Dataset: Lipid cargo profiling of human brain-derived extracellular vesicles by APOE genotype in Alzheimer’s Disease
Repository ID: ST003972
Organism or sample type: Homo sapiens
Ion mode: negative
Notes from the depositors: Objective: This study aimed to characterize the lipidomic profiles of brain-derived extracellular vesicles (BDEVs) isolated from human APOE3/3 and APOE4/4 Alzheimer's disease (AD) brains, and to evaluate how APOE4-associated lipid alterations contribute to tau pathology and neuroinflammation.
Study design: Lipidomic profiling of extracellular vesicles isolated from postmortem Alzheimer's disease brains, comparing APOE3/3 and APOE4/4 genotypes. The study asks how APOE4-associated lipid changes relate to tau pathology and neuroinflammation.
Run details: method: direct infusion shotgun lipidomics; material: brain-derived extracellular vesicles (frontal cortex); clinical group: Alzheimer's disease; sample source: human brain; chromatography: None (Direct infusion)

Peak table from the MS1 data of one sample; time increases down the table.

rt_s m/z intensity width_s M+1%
104 786.933 1.1e5 23 -
104 700.875 1.0e5 9 -
104 718.963 1.0e5 20 -
104 607.327 1.0e5 9 -
104 595.982 1.0e5 8 -
104 920.653 9.9e4 12 -
104 808.935 9.8e4 12 -
104 695.962 9.8e4 9 -
104 737.496 9.8e4 3 -
104 661.447 9.6e4 14 -
104 927.940 9.6e4 14 -
104 701.515 9.4e4 21 -
104 802.945 9.1e4 21 -
104 724.969 9.1e4 7 -
104 722.837 9.1e4 7 -
104 719.453 9.1e4 2 -
104 659.407 8.7e4 13 -
104 724.488 8.4e4 9 -
104 586.316 8.1e4 8 -
104 629.356 7.5e4 10 -
104 758.938 7.4e4 8 -
104 622.979 6.8e4 10 -
104 705.966 6.5e4 13 -
104 708.941 5.9e4 9 -
104 778.941 5.9e4 5 -
104 822.950 5.7e4 6 -
104 856.953 5.4e4 7 -
104 804.940 5.4e4 3 -
104 844.932 5.3e4 7 -
104 635.397 4.8e4 5 -
104 635.358 1.1e5 8 -
104 792.533 1.0e5 13 -
104 640.348 9.8e4 20 -
104 776.561 9.0e4 13 -
104 794.571 8.6e4 4 -
104 758.536 8.5e4 21 -
104 732.530 8.2e4 20 -
104 572.356 7.4e4 14 -
104 763.555 7.3e4 3 -
104 790.961 6.7e4 6 -
